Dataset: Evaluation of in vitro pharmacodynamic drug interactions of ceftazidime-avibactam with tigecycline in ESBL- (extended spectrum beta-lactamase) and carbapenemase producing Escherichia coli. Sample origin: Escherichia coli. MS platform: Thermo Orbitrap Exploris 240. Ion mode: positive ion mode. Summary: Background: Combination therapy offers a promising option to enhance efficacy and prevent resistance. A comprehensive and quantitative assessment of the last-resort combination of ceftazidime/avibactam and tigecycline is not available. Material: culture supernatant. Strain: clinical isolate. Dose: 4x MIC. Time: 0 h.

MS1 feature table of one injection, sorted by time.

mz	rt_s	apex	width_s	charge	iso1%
270.1825	226	2.1e6	10	-	-
342.2494	226	1.3e6	9	-	-
86.0946	226	1.2e6	37	-	-
87.0996	226	1.2e6	15	-	-
494.2321	226	7.9e5	14	-	-
69.0697	226	6.0e5	7	-	-
200.1279	227	1.4e6	14	-	-
332.3308	228	3.9e6	73	-	-
304.2995	228	2.3e6	56	1	26
639.4186	228	1.1e6	9	1	32
270.2029	228	8.5e5	8	-	-
548.3181	228	7.3e5	10	-	-
779.5127	228	6.0e5	20	-	-
385.2441	228	3.4e6	18	1	21
90.0548	228	1.9e6	31	-	-
723.3909	228	9.7e5	16	1	49
231.1640	229	4.7e6	6	-	-
272.1992	229	6.3e5	4	-	-
231.2187	230	1.1e6	6	-	-
257.1858	230	9.0e5	23	-	-
513.2674	230	5.6e5	10	-	-
627.4065	231	1.4e6	13	-	-
259.1285	231	6.7e5	19	-	-
196.0966	231	6.5e5	17	-	-
493.2287	232	1.6e6	21	-	-
221.1032	232	1.0e6	18	-	-
271.1762	233	1.1e6	18	-	-
221.0919	234	4.8e6	19	1	12
60.0443	235	9.7e5	42	-	-
160.1330	237	2.9e6	20	1	9
639.4052	237	6.2e5	14	-	-
131.1177	238	2.3e6	16	1	10
120.0806	240	2.0e6	15	-	-
542.3540	240	1.6e6	20	-	-
442.2654	240	1.5e6	18	-	-
532.3097	240	1.2e6	24	-	-
229.1998	240	7.6e5	7	-	-
426.2019	242	1.4e6	25	-	-
335.1710	242	6.7e5	13	-	-
543.3575	242	6.0e5	15	-	-
512.3342	242	5.8e5	18	-	-
120.0806	244	2.6e6	5	-	-
348.1949	244	1.0e6	13	-	-
576.3411	245	1.3e6	15	-	-
435.1757	245	1.1e6	36	-	-
229.1703	245	9.8e5	7	-	-
738.4747	246	2.8e6	16	1	38
548.2836	246	7.5e5	21	-	-
454.2653	246	6.4e5	18	1	31
132.0653	247	9.5e5	28	-	-
570.3490	247	6.1e5	14	-	-
355.1496	249	3.9e6	28	1	19
596.3276	249	9.7e5	12	1	44
751.5060	249	8.8e5	18	-	-
84.0806	250	7.1e5	16	-	-
676.3536	250	6.3e5	11	-	-
392.1925	250	6.0e5	8	-	-
339.1659	251	3.2e6	19	1	24
583.2964	251	2.7e6	18	1	37
229.2006	252	3.3e6	13	-	-
311.1598	252	1.8e6	17	1	18
120.0806	253	3.3e6	8	-	-
635.4115	253	3.9e6	13	1	35
663.3223	253	1.2e6	15	1	27
267.1102	253	7.8e5	10	-	-
554.3539	254	9.9e5	15	-	-
539.3060	254	6.6e5	12	-	-
244.1927	254	5.8e5	5	-	-
432.1890	255	9.5e5	13	-	-
656.3645	255	8.5e5	19	1	60
74.0711	256	5.6e6	7	-	-
251.1365	256	1.9e6	11	-	-
183.1490	256	1.8e6	23	-	-
583.3911	256	1.1e6	7	1	41
578.3208	256	1.1e6	29	-	-
467.2969	256	9.2e5	7	-	-
229.1446	257	4.5e6	17	-	-
457.3016	257	3.5e6	21	1	29
229.1062	257	3.4e6	9	1	12
229.1713	257	2.1e6	8	-	-
540.3217	257	1.5e6	20	-	-
587.3866	257	1.5e6	7	1	31
416.2152	257	1.1e6	14	-	-
543.3601	257	9.3e5	6	-	-
743.4730	257	8.4e5	11	-	-
71.0671	257	6.5e5	17	-	-
120.0806	258	5.0e6	6	-	-
86.0949	258	9.7e5	6	-	-
219.1337	258	6.3e5	43	-	-
72.0806	259	2.2e6	4	-	-
669.3955	259	7.3e5	10	1	45
725.4429	259	5.8e5	15	-	-
229.2026	260	3.4e6	9	1	13
229.1382	260	2.6e6	7	-	-
229.1681	260	1.8e6	13	-	-
334.1794	260	1.3e6	11	-	-
536.3049	260	1.1e6	17	-	-
558.3122	260	9.3e5	16	-	-
229.1873	260	7.1e5	14	-	-
231.1546	261	1.0e6	15	-	-
346.2334	261	9.4e5	12	-	-
229.2001	262	2.9e6	4	1	15
72.0806	262	2.3e6	8	-	-
742.4697	262	1.7e6	15	-	-
562.3699	262	9.5e5	29	-	-
607.3806	262	9.2e5	10	1	57
686.3594	262	8.4e5	14	-	-
562.3259	262	8.4e5	13	-	-
132.0984	262	8.4e5	20	-	-
71.0683	262	6.4e5	3	-	-
539.3181	263	5.7e6	24	-	-
214.1186	263	1.9e6	14	-	-
756.5044	263	6.5e5	11	-	-
229.1650	264	5.2e6	5	1	15
181.0970	264	1.0e6	10	-	-
417.2164	265	1.9e6	16	1	23
711.4756	265	1.5e6	13	-	-
242.1774	265	7.0e5	5	-	-
458.2129	265	6.8e5	24	-	-
698.4435	267	2.0e6	15	1	44
530.3541	267	1.8e6	32	-	-
755.5013	267	1.2e6	8	-	-
701.4431	267	8.6e5	18	-	-
620.3644	267	6.6e5	27	-	-
225.1598	267	4.0e6	10	1	16
392.2178	267	2.3e6	21	1	25
243.1832	267	1.3e6	11	1	18
212.0740	267	1.1e6	19	-	-
552.2787	267	1.1e6	12	-	-
714.4746	267	7.0e5	8	-	-
508.2524	267	6.9e5	19	-	-
492.2787	267	6.8e5	19	-	-
591.3527	267	6.7e5	8	-	-
334.2237	267	6.7e5	18	-	-
712.4788	267	6.6e5	8	-	-
387.1217	267	6.2e5	19	-	-
70.0650	268	5.9e6	19	-	-
229.1342	268	5.7e5	6	-	-
229.1485	269	4.3e6	7	-	-
201.1233	269	4.3e6	16	1	10
173.1283	269	4.0e6	14	1	10
358.2082	269	1.1e6	10	-	-
559.3807	269	1.1e6	13	-	-
297.1554	269	6.0e5	10	-	-
72.0806	270	2.0e6	5	-	-
685.4095	270	6.5e5	16	-	-
663.4277	271	2.4e6	12	1	38
473.2966	272	3.7e6	19	1	22
423.2599	272	2.6e6	36	1	28
546.3491	272	2.2e6	38	-	-
214.0862	272	1.7e6	9	1	15
158.0963	272	1.5e6	9	-	-
479.2972	272	1.2e6	45	-	-
433.2441	272	7.7e5	15	-	-
732.4278	272	6.1e5	10	-	-
626.3749	273	2.8e6	11	1	34
221.0918	273	1.5e6	20	-	-
134.1174	273	1.2e6	8	-	-
287.1711	274	1.8e6	24	-	-
130.0973	274	8.7e5	8	-	-
72.0806	275	1.9e6	11	-	-
302.2071	275	1.6e6	21	1	21
233.1493	275	7.8e5	20	-	-
666.3331	275	6.5e5	15	-	-
299.1597	276	1.7e6	4	-	-
589.3220	276	1.6e6	7	1	42
120.0653	276	1.2e6	5	-	-
229.1736	277	8.0e5	10	-	-
278.1384	277	7.0e5	10	-	-
557.3647	277	6.4e5	10	-	-
522.2552	277	6.3e5	12	1	31
523.3120	278	3.4e6	13	1	34
295.1758	278	1.9e6	8	-	-
295.1538	278	9.5e5	8	-	-
296.1622	278	8.2e5	8	-	-
243.1337	278	7.5e5	23	-	-
547.3523	278	6.9e5	15	-	-
333.1207	278	6.1e5	13	-	-
149.0595	279	3.6e6	7	-	-
187.1439	279	2.5e6	16	-	-
103.0541	279	1.8e6	7	-	-
333.1440	279	1.6e6	8	-	-
207.0875	279	1.4e6	13	-	-
355.2336	279	5.9e5	19	-	-
311.1023	280	5.1e6	10	1	19
557.2962	280	2.1e6	13	1	31
564.3385	280	1.3e6	13	-	-
104.0527	280	7.4e5	17	-	-
354.1996	280	2.8e6	26	-	-
136.0755	280	1.6e6	9	-	-
600.3230	280	9.4e5	20	1	48
542.3541	281	1.2e6	13	-	-
452.2498	281	7.5e5	22	-	-
614.2716	281	6.3e5	7	-	-
263.1294	282	5.1e6	7	1	17
370.1735	282	4.0e6	19	1	15
263.1258	282	1.7e6	14	-	-
251.1224	282	8.0e5	18	-	-
122.0873	282	6.2e5	12	-	-
288.1484	283	2.1e6	15	1	16
